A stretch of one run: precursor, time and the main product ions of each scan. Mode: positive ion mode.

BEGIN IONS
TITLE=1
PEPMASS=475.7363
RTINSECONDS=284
102.0584 17
120.0821 100
141.1010 64
155.0809 25
169.0980 81
170.0952 23
183.1602 19
217.1375 54
218.1395 36
229.1552 27
245.1236 62
247.1171 17
271.0967 34
284.0351 22
318.1624 74
318.6725 22
325.7427 18
347.9925 17
365.2138 27
368.1168 23
440.2152 21
465.8072 18
END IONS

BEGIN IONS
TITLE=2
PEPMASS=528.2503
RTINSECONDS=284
102.0583 13
133.0593 100
183.1505 8
201.1224 95
202.1243 20
212.1019 51
213.1120 15
227.0639 10
229.1255 14
244.0898 24
244.1256 15
256.0876 13
262.1039 21
309.1568 19
325.1895 8
355.2148 8
388.1381 10
394.2432 12
406.1548 10
422.2368 35
474.2307 8
484.2724 9
END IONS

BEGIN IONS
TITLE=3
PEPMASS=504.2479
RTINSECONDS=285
110.0727 27
116.0721 28
120.0799 100
209.0871 26
217.1392 9
271.1073 40
297.1756 10
318.1548 42
318.6605 31
319.1536 12
340.1999 11
358.1885 16
391.6946 11
392.1684 14
400.1353 10
415.7357 13
436.4872 11
460.7607 10
478.1029 10
495.2420 71
495.7399 51
496.2591 17
END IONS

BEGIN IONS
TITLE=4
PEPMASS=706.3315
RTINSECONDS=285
102.0586 24
129.1008 100
216.1052 32
217.0899 35
221.1119 20
234.1144 50
292.1933 22
321.1445 43
326.1735 28
357.6867 19
472.7365 21
488.2799 39
489.2831 21
496.3162 43
537.3008 28
537.7567 25
546.2903 21
552.2554 20
580.7972 22
617.3444 57
618.3391 31
706.3389 20
END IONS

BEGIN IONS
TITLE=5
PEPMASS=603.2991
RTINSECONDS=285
126.0539 19
172.0637 21
183.1156 25
199.0706 74
200.1436 53
201.1247 33
217.0832 46
228.1325 35
230.1149 18
244.0946 20
245.0797 75
246.0877 16
313.1264 18
331.1217 19
332.1305 14
359.1219 100
360.1188 49
427.1865 25
428.2689 16
472.2012 21
473.2255 28
473.7345 19
END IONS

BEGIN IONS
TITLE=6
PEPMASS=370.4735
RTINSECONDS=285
104.0524 11
129.1020 14
133.0603 7
141.1041 11
156.1020 12
158.0572 7
159.0920 8
175.0858 17
183.1102 8
183.1441 9
184.1049 9
201.1225 100
202.1354 7
203.0925 8
212.1012 28
221.0971 15
260.1464 7
275.1429 8
291.8052 7
355.0700 15
356.0728 7
368.1210 7
END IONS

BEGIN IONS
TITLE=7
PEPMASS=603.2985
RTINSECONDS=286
101.0743 18
102.0539 21
183.1113 13
199.0735 42
200.1414 46
201.1432 20
211.1047 15
217.0798 62
228.1301 24
244.0934 14
245.0764 100
294.1595 13
331.1172 31
340.1410 18
341.1414 14
342.0867 14
359.1218 97
360.1222 24
427.1667 13
427.2054 14
474.2284 18
540.2840 13
END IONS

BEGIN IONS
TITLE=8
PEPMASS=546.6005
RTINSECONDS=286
126.0571 15
169.1343 50
197.1281 100
211.1385 19
247.1350 11
413.4700 12
445.3038 11
469.7706 13
474.9228 12
480.9230 27
481.2588 38
481.3186 10
481.5730 21
489.5706 11
513.5840 73
513.9189 54
513.9873 11
514.2520 40
514.6129 16
525.6986 14
538.7092 11
546.6018 32
END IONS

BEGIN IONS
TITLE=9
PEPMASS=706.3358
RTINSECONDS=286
129.1008 30
213.1170 31
216.0950 100
217.0801 35
217.1014 20
234.1079 41
247.1436 21
292.1619 58
304.1090 23
304.1431 23
321.1386 31
326.1699 33
488.2782 22
496.3036 42
589.3139 21
589.7923 23
590.7393 20
617.3389 47
617.3926 34
618.3463 26
697.3293 27
697.8699 22
END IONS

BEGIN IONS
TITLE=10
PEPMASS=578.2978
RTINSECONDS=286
116.0718 100
169.1328 34
173.0945 91
195.0732 28
197.1237 28
211.1487 43
230.1116 76
240.0990 29
241.0979 27
251.1533 41
258.1070 67
326.2056 83
410.2055 26
437.2012 39
446.2682 29
446.7719 97
447.2832 68
525.3129 28
566.3121 40
566.8209 67
567.3190 44
576.3445 53
END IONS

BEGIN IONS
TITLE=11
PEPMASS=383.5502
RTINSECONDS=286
102.0578 27
113.0574 87
116.0720 18
120.0786 22
129.1019 45
132.1066 29
155.0806 29
212.0994 46
212.1532 19
221.0955 24
243.1414 27
258.1094 61
263.1572 100
302.7613 18
308.1786 18
314.1711 23
315.1227 17
329.2079 20
339.2240 17
355.1697 18
355.9438 21
372.7963 26
END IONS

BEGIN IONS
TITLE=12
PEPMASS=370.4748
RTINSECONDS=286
104.0544 9
115.0851 10
116.0694 10
129.0999 8
133.0733 7
156.1033 14
159.0893 8
167.0820 11
171.0755 8
175.0875 7
176.0929 7
182.0805 7
183.1469 9
184.1077 7
195.1042 7
201.1214 100
202.1241 16
212.1020 38
213.1157 7
221.0922 9
229.1243 9
348.1238 7
END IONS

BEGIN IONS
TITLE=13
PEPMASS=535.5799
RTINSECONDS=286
133.0616 14
136.0767 15
143.1232 17
201.1249 17
213.1222 100
214.1408 23
261.1269 15
391.2320 22
419.2578 21
424.1273 15
425.1850 16
425.2343 15
434.6963 14
448.9041 16
481.2325 73
481.5655 46
481.9044 19
502.9269 30
503.2612 27
503.5887 27
516.6013 14
535.5852 57
END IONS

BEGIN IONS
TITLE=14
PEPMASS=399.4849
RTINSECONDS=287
115.0496 23
133.0628 37
155.0814 43
167.0765 21
169.1330 18
195.0768 18
197.1196 21
212.1028 47
213.0759 18
240.0947 21
245.1134 24
268.1628 17
315.8206 56
316.1602 53
375.1318 25
375.1655 41
389.8331 17
395.1812 27
395.2061 24
395.8524 100
396.1800 69
396.2179 37
END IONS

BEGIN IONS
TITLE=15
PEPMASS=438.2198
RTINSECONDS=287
113.0587 38
116.0694 71
131.1250 31
183.1508 35
201.1131 25
211.1409 76
217.0837 100
218.0834 33
229.1795 30
242.1435 26
245.0756 29
245.1189 27
308.1907 24
326.2039 87
327.2144 28
334.2248 25
335.1848 25
387.4509 30
411.2124 30
414.2199 27
417.1827 36
430.1618 29
END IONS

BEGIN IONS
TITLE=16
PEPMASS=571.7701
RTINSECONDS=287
101.0698 32
133.0603 72
169.1352 33
195.0737 20
197.1259 52
203.0683 33
212.1008 91
230.1121 83
240.1003 32
241.0943 22
244.0903 25
258.1122 77
262.1083 21
310.2156 38
316.1545 26
338.1322 20
437.2170 26
446.2740 100
446.7711 62
525.3187 40
565.8120 92
566.3248 32
END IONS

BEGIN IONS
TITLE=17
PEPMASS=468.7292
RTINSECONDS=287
102.0534 11
110.0707 16
116.0698 10
120.0810 41
127.0851 60
144.1237 13
155.0811 100
156.0815 20
172.1197 10
217.1281 11
245.0865 9
271.1035 48
275.1676 16
302.1428 11
318.1614 21
318.6623 13
321.6555 12
332.1312 12
383.0606 10
395.6729 10
399.1908 10
414.1651 11
END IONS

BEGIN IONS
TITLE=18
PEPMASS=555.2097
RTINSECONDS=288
116.0712 19
129.0990 22
176.0872 18
183.1476 21
201.1226 63
203.0831 52
211.1448 45
212.1052 20
213.1239 34
221.0922 100
245.1169 28
325.6580 25
431.2205 27
432.6528 19
441.1442 42
441.1685 26
441.2232 35
441.6502 22
442.2489 26
489.1891 20
547.2046 18
555.2092 29
END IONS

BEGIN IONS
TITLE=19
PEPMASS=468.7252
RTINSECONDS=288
110.0726 12
116.0705 6
120.0821 28
127.0865 43
132.1031 7
148.0587 6
155.0806 100
156.0830 16
183.1547 6
217.1331 10
235.1161 6
242.1685 5
271.0993 25
302.1445 9
303.1525 7
318.1598 30
337.2168 5
365.2182 9
375.0797 5
401.9872 6
445.1956 7
447.1154 6
END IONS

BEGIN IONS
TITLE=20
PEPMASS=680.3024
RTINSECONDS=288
116.0738 27
136.0782 28
188.0719 27
205.0972 49
216.0916 33
233.1281 56
242.1093 53
243.1347 46
261.1227 48
313.1489 88
314.1543 25
348.1498 34
356.2255 25
405.1922 45
420.1995 27
448.2193 53
449.2206 29
476.2052 26
476.2456 30
517.2422 100
517.2982 23
680.3041 47
END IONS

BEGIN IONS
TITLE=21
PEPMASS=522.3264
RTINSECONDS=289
104.0532 20
110.0699 30
116.0710 36
126.0526 26
129.1022 19
136.0769 40
169.1341 56
183.1495 100
195.1129 42
197.1291 92
199.1158 30
211.1454 73
227.1053 35
261.1453 31
294.1942 37
308.2137 39
309.1956 25
312.1903 21
358.1959 85
409.2415 35
423.2564 99
424.2833 22
END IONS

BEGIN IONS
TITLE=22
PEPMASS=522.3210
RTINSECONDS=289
116.0777 31
126.0540 26
136.0731 36
169.1329 55
183.1465 70
195.1068 25
197.1272 84
199.1071 39
211.1407 53
227.1017 86
233.1299 24
243.1311 21
243.1588 21
261.1309 20
294.1821 32
308.1916 62
326.2015 43
358.1985 99
379.2695 29
379.2946 19
423.2573 100
424.2658 29
END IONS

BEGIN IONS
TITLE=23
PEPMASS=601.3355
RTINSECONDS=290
159.1324 12
169.0958 12
169.1341 20
183.1473 19
187.1044 18
211.1472 13
231.1704 10
245.1274 19
353.8110 11
359.1248 18
479.2297 13
486.2518 10
498.0114 11
521.7952 23
535.8038 14
536.3071 14
544.7947 93
545.2979 35
545.7940 24
583.1602 10
583.3240 11
601.3362 100
END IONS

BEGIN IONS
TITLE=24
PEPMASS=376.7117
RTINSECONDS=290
104.0568 22
116.0707 66
120.0813 56
125.1105 18
129.1014 29
137.1009 18
148.0649 20
167.0819 20
171.1134 25
181.1331 20
183.1503 40
191.1241 23
199.1076 36
211.1434 57
227.1154 26
245.1165 100
256.1375 21
294.1741 25
308.2042 26
310.1881 24
312.1907 39
341.1761 20
END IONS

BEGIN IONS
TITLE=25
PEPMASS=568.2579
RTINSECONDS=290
199.1109 24
217.1337 26
227.1052 20
228.1310 24
244.1308 21
340.1337 29
358.1980 19
425.2216 46
440.7148 20
453.2138 43
466.1040 20
485.6745 31
493.2547 28
517.7587 18
522.8455 18
529.1065 18
552.2941 36
558.2790 18
565.7819 20
565.8105 24
566.7393 100
568.2631 59
END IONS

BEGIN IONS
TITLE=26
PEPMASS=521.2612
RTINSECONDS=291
116.0730 19
136.0756 37
169.1326 40
183.1480 26
195.1139 25
197.1286 100
199.1100 38
211.1394 46
212.1379 18
227.1002 88
227.1296 20
229.1547 25
233.1340 22
245.1098 18
261.1480 22
294.1872 33
299.0622 19
308.1964 49
326.2003 24
358.1990 42
409.2567 18
423.2648 70
END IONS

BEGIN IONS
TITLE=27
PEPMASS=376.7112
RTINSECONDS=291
110.0697 10
116.0724 20
120.0809 16
169.1341 20
171.1178 23
183.1501 18
197.1271 11
199.1082 45
209.1241 8
211.1430 16
217.1292 10
227.1180 11
245.1140 100
246.1213 10
294.1839 25
294.2220 11
308.1965 25
312.1921 28
313.2036 9
337.1868 13
355.1937 9
365.2135 9
END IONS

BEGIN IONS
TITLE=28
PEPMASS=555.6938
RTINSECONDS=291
116.0687 25
183.1439 15
201.1284 88
204.0669 15
211.1441 34
212.1029 24
221.0911 16
229.1146 43
230.1098 15
245.1210 22
375.1367 23
382.7326 20
439.2561 21
441.2183 46
441.6524 100
442.1510 25
445.6590 15
475.1899 16
489.1844 29
493.1317 15
503.1799 16
546.6927 23
END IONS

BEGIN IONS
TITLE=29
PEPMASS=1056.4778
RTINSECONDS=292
201.1252 11
212.1021 36
268.1679 9
309.1510 23
326.1737 20
394.2328 14
394.2527 13
422.2502 54
422.2877 13
423.2524 19
479.2554 27
537.2733 19
538.2858 10
599.2688 9
617.2792 100
617.3887 11
618.2828 28
650.3571 27
707.3680 12
828.3776 73
829.3753 33
830.3693 10
END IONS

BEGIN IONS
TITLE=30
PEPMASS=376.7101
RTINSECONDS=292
110.0707 16
116.0690 12
120.0809 20
169.1355 21
171.1114 27
183.1539 11
199.1050 31
200.1057 8
209.1232 8
211.1453 27
227.1053 9
245.1142 100
246.1218 20
294.1802 16
298.1753 8
299.1757 11
308.1935 12
312.1900 29
313.1932 19
316.8810 9
333.1631 11
356.1966 8
END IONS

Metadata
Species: Penicillium solitum
Instrument: compact
Preparation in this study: Cultures grown on Cheese Curd Agar, extracted with acetonitrile, analysed by LC-MS/MS on a Bruker compact instrument.
Study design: Wild type and laeA regulator mutant Penicillium solitum were grown on cheese curd agar and extracted with acetonitrile. The design compares the secondary metabolite profiles of the mutant with wild type, with an uninoculated agar control.
Sample: extract: acetonitrile; medium: Cheese Curd Agar; method: LC-MS/MS, Bruker compact; genotype: wild type
Dataset: 20200304 WT laeA P.solitum extracts
Accession: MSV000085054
